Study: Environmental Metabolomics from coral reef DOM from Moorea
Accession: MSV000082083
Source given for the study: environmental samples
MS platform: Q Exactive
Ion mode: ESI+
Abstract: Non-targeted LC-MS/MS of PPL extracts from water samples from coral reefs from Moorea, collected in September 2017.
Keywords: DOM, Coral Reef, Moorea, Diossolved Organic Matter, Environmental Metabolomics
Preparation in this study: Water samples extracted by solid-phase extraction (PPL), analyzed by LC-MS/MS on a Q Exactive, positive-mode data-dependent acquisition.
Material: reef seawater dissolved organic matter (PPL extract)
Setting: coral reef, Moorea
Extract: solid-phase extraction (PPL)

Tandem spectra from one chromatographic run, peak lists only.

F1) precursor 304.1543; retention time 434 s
Ion m/z	Abundance [%]
223.1122	100
287.1277	88
269.1172	60
225.1277	42
241.1226	31
147.0442	23
149.0599	14
197.1327	12
208.0885	6
304.1552	5
197.0964	3
195.1173	3
237.1125	3
155.0857	3
207.1171	3
209.1176	2
173.0598	2

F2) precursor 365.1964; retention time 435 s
Ion m/z	Abundance [%]
365.1956	100
101.0598	62
347.1862	53
329.1748	51
287.1642	42
213.1276	39
287.1279	37
347.1483	37
301.1798	35
227.1074	35
171.1169	34
107.0856	33
273.1484	31
157.1011	31
269.1534	31
259.1325	31
241.1224	30
119.0856	30
187.1116	29
105.0700	29
183.1167	29
199.1119	28
123.0807	28
95.0857	27
185.1323	27
255.1389	27
109.0650	27
145.1013	26

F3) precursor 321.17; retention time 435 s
Ion m/z	Abundance [%]
321.1686	100
303.1590	52
243.1379	35
107.0857	30
257.1541	28
197.1325	27
275.1643	27
145.1015	25
157.1011	25
285.1487	25
119.0858	24
159.1170	24
215.1428	24
261.1482	23
225.1279	22
183.1170	22
229.1227	21
215.1071	21
105.0700	21
133.1015	21
171.1175	20
81.0701	20
271.1329	20
173.0965	20
187.1124	20
201.1273	20
109.0651	19
121.1013	19

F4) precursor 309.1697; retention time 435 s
Ion m/z	Abundance [%]
309.1686	100
291.1590	74
273.1484	73
245.1539	61
231.1383	57
277.1434	57
217.1224	54
107.0857	49
119.0856	46
145.1014	46
161.0963	45
259.1331	42
185.1324	42
157.1013	40
189.1273	40
171.1169	40
123.0805	37
133.1012	37
159.1170	36
175.1119	36
93.0699	36
121.1013	35
263.1643	35
135.0806	34
109.0649	34
213.1278	34
109.1014	33
95.0857	33

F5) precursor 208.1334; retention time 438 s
Ion m/z	Abundance [%]
208.1333	100
135.0442	83
84.9599	26
100.0758	11
143.9970	9
125.9864	5
102.9703	4
120.9809	2

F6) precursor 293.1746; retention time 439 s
Ion m/z	Abundance [%]
293.1740	100
275.1641	75
229.1591	71
145.1013	67
159.1170	55
173.0965	52
215.1064	50
197.1323	46
187.1118	46
257.1541	45
107.0857	42
233.1176	42
119.0856	42
169.1012	41
215.1430	41
275.1281	40
105.0700	40
147.1171	39
133.1015	39
131.0856	39
201.1277	39
157.1013	38
211.1486	38
173.1329	37
261.1118	37
121.1016	35
201.0904	35
161.0961	34

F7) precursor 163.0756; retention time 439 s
Ion m/z	Abundance [%]
105.0336	100
163.0756	30

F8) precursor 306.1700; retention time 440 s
Ion m/z	Abundance [%]
219.1747	100
289.1433	54
271.1329	42
225.1277	30
243.1380	19
197.1326	12
207.1171	9
93.0699	7
306.1699	6
105.0700	6
151.0755	5
88.0758	5
253.1222	4
215.1435	4
147.0441	4
203.1433	3
81.0701	3
143.0856	3
119.0492	2
157.1013	2
199.1482	2

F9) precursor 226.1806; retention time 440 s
Ion m/z	Abundance [%]
226.1802	100
180.1749	86
163.1484	38
81.0701	32
83.0858	27
95.0857	27
107.0857	23
121.1013	21
97.1014	19
181.1588	13
93.0701	12
173.1328	10
198.1855	10
208.1699	10
124.1122	9
111.0805	8
97.0650	8
138.1278	7
127.0755	7
79.0545	7
100.0758	7
135.1169	6
110.0966	6
100.1122	6
114.0916	6
131.0857	5
109.1013	5
125.0963	5

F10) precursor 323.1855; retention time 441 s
Ion m/z	Abundance [%]
323.1844	100
305.1748	64
273.1486	53
157.1012	53
227.1434	51
145.1015	45
287.1641	44
255.1384	42
119.0857	41
105.0702	40
171.1171	40
161.0961	39
245.1543	39
185.1326	38
259.1696	38
213.1278	38
107.0855	37
159.1169	37
291.1591	37
305.1386	36
217.1228	35
93.0700	35
231.1018	35
121.1013	34
133.1014	34
109.0649	34
185.0962	33
203.1069	33

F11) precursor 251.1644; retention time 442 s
Ion m/z	Abundance [%]
219.1383	100
173.1327	54
177.1276	14
145.1013	13
251.1636	12
191.1432	11
131.0856	10
119.0856	4
147.1169	3
107.0856	2
133.1013	2
159.1171	2
105.0700	2
191.1071	2

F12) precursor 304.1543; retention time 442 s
Ion m/z	Abundance [%]
223.1121	100
269.1172	70
287.1277	63
225.1277	51
241.1225	33
147.0442	19
197.1326	17
149.0599	12
304.1548	6
208.0884	5
197.0965	4
251.1065	4
195.1172	3
155.0856	3
207.1171	3
